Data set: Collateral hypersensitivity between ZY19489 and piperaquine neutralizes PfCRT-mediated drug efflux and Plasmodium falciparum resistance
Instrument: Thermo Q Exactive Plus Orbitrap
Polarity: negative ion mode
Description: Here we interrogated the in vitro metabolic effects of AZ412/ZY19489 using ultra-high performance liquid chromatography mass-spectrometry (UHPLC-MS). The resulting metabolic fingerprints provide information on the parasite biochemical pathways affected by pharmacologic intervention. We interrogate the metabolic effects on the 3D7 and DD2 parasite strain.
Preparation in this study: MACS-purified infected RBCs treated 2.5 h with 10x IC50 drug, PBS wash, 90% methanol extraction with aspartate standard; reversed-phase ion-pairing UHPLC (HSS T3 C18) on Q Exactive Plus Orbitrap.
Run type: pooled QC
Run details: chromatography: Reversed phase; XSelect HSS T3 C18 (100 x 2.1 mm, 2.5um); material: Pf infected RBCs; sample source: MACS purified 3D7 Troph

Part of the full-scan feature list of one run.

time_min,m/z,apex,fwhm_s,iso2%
20.52,404.223,6.6e4,4,-
20.52,375.238,5.7e4,3,-
20.52,300.175,5.3e4,5,-
20.52,426.243,5.1e4,4,-
20.53,440.259,2.4e5,5,35
20.53,494.398,1.5e5,9,-
20.53,254.177,9.6e4,6,-
20.53,372.233,7.8e4,11,-
20.53,393.255,7.1e4,6,-
20.54,368.246,3.9e5,7,-
20.54,313.182,3.4e5,5,-
20.54,372.277,1.4e5,15,-
20.54,537.393,1.2e5,8,-
20.54,362.271,8.3e4,5,-
20.54,295.240,5.6e4,6,-
20.55,423.288,2.3e5,15,-
20.55,441.371,2.1e5,8,-
20.55,326.199,1.9e5,6,-
20.55,378.230,1.8e5,7,-
20.55,316.170,1.5e5,5,-
20.55,531.365,9.2e4,4,-
20.55,375.280,9.1e4,21,-
20.55,436.291,7.1e4,13,-
20.55,410.293,7.0e4,50,-
20.55,391.262,6.2e4,26,-
20.55,295.204,5.2e4,5,-
20.55,408.241,5.2e4,6,-
20.55,348.267,5.2e4,21,-
20.56,335.212,3.3e5,10,-
20.56,407.293,3.1e5,11,-
20.56,433.309,2.6e5,6,-
20.56,373.264,2.5e5,5,25
20.56,420.277,1.3e5,30,-
20.56,835.537,9.2e4,67,-
20.56,507.345,8.7e4,58,-
20.56,469.285,6.9e4,6,-
20.56,433.346,5.5e4,4,-
20.56,318.209,5.4e4,17,-
20.57,371.329,2.6e5,6,-
20.57,401.259,2.1e5,11,-
20.57,467.314,1.4e5,55,-
20.57,493.330,1.2e5,52,-
20.57,475.320,1.0e5,24,-
20.57,485.385,8.3e4,8,-
20.57,426.288,7.3e4,35,-
20.57,443.270,6.4e4,10,-
20.57,403.256,6.3e4,9,-
20.57,399.244,6.2e4,6,-
20.57,352.324,5.8e4,2,-
20.58,446.276,3.8e5,5,-
20.58,389.283,2.1e5,8,-
20.58,398.293,2.0e5,18,-
20.58,366.266,2.0e5,13,-
20.58,305.177,1.5e5,5,-
20.58,372.241,1.4e5,6,-
20.58,320.201,9.5e4,5,-
20.58,299.224,7.8e4,5,-
20.58,285.227,7.1e4,6,-
20.58,315.266,5.4e4,4,-
20.58,391.283,5.3e4,6,-
20.58,391.298,5.1e4,19,-
20.59,445.279,1.9e5,5,-
20.59,437.377,1.0e5,6,-
20.59,477.371,7.7e4,9,-
20.59,339.303,7.3e4,22,-
20.59,374.248,7.1e4,5,-
20.60,452.388,2.3e5,11,-
20.60,439.275,1.6e5,6,-
20.60,491.351,1.2e5,44,-
20.60,447.325,9.5e4,9,-
20.60,536.409,9.3e4,30,-
20.60,399.361,9.1e4,8,-
20.60,447.309,6.7e4,6,-
20.60,472.414,6.3e4,18,-
20.60,407.251,5.6e4,13,-
20.60,420.325,5.5e4,28,-
20.61,535.377,7.7e4,25,-
20.61,263.166,5.5e4,4,-
20.61,390.286,5.4e4,6,-
20.61,362.248,5.4e4,4,-
20.62,271.229,4.3e5,8,-
20.62,676.166,5.4e4,4,-
20.63,429.371,1.7e5,9,-
20.63,524.445,5.8e4,6,-
20.63,417.335,5.5e4,19,-
20.64,477.335,2.9e5,13,-
20.64,256.193,2.3e5,5,-
20.64,402.288,8.1e4,19,-
20.64,540.476,6.9e4,15,-
20.64,487.358,6.7e4,10,-
20.65,473.220,3.2e5,5,-
20.65,433.249,1.4e5,5,-
20.65,455.270,1.2e5,23,-
20.65,468.346,7.6e4,21,-
20.65,489.335,6.8e4,60,-
20.65,533.434,6.5e4,4,-
20.66,353.319,3.0e5,6,-
20.66,429.327,1.6e5,6,-
20.66,454.331,9.9e4,10,-
20.66,349.228,8.3e4,5,-
